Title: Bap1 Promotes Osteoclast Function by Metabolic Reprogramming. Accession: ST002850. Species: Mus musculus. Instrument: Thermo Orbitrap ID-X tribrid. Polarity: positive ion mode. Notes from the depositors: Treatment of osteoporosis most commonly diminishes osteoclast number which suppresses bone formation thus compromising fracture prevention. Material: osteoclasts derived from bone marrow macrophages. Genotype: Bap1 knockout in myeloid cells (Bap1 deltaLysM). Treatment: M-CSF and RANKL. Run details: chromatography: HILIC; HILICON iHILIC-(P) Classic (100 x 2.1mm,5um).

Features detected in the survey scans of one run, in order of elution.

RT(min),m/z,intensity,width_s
8.45,284.122,7.5e4,49
8.45,484.976,4.9e4,8
8.45,712.363,4.7e4,11
8.45,712.219,3.8e4,9
8.45,502.002,3.6e4,9
8.45,712.649,3.6e4,8
8.45,158.961,3.4e4,206
8.45,712.076,3.4e4,11
8.45,173.478,3.3e4,31
8.45,226.155,2.4e4,11
8.45,506.945,1.5e4,9
8.45,619.996,1.3e4,8
8.45,211.133,6.3e3,94
8.45,89.071,5.9e3,40
8.45,159.149,5.9e3,11
8.45,705.788,5.7e3,9
8.48,105.104,3.8e4,21
8.48,104.112,1.6e4,23
8.48,712.792,1.3e4,13
8.48,468.776,1.2e4,11
8.48,104.100,1.1e4,17
8.48,374.905,1.1e4,45
8.48,468.525,1.0e4,13
8.48,104.139,9.0e3,17
8.48,141.066,7.7e3,97
8.48,153.077,6.2e3,69
8.48,193.122,4.5e3,21
8.51,104.114,1.5e4,17
8.51,104.113,1.0e4,23
8.51,100.051,7.8e3,80
8.51,104.093,5.4e3,13
8.51,134.081,5.0e3,82
8.51,104.425,4.3e3,9
8.54,104.110,4.8e4,17
8.54,257.978,2.3e4,97
8.57,133.063,1.0e4,9
8.57,655.104,8.7e3,13
8.57,187.108,5.7e3,25
8.57,97.991,5.0e3,28
8.57,278.694,4.8e3,15
8.57,162.128,4.1e3,17
8.61,239.967,2.1e4,84
8.61,552.845,1.9e4,51
8.61,108.081,6.8e3,50
8.61,438.898,6.4e3,36
8.61,392.915,6.2e3,29
8.61,102.091,5.9e3,69
8.61,183.102,4.2e3,78
8.61,128.107,4.0e3,21
8.61,460.880,3.7e3,25
8.64,260.197,1.5e5,11
8.64,104.110,3.4e4,15
8.64,205.155,1.6e4,11
8.64,98.984,1.1e4,92
8.64,126.091,7.0e3,29
8.64,97.040,5.0e3,97
8.64,85.040,4.2e3,19
8.64,275.988,4.0e3,36
8.64,219.994,3.8e3,19
8.64,131.048,3.6e3,15
8.67,104.109,5.8e4,9
8.67,104.111,2.9e4,9
8.67,726.845,1.3e4,30
8.67,237.911,8.1e3,32
8.67,202.968,7.6e3,95
8.67,618.834,3.8e3,27
8.67,173.082,3.8e3,15
8.67,171.101,2.7e3,17
8.70,528.899,3.8e4,84
8.70,137.082,2.7e4,249
8.70,318.300,2.4e4,8
8.70,129.102,1.8e4,214
8.70,473.265,1.8e4,13
8.70,394.891,1.7e4,88
8.70,415.212,1.7e4,23
8.70,704.863,1.4e4,34
8.70,114.091,1.1e4,90
8.70,432.238,1.0e4,23
8.70,505.961,8.9e3,8
8.70,596.852,7.9e3,19
8.70,550.869,7.5e3,32
8.70,728.808,7.2e3,74
8.70,199.987,7.1e3,48
8.70,377.947,7.0e3,30
8.70,275.277,6.7e3,15
8.70,259.975,4.6e3,73
8.73,604.385,8.6e4,8
8.73,124.087,6.8e4,8
8.73,131.118,3.8e4,82
8.73,483.992,2.4e4,8
8.73,280.994,1.7e4,80
8.73,645.411,1.2e4,8
8.73,87.092,9.5e3,110
8.73,393.907,6.6e3,38
8.73,121.076,6.0e3,46
8.73,169.086,5.9e3,61
8.73,153.102,5.6e3,50
8.73,179.107,5.2e3,80
8.73,112.039,4.9e3,17
8.73,195.138,4.7e3,76
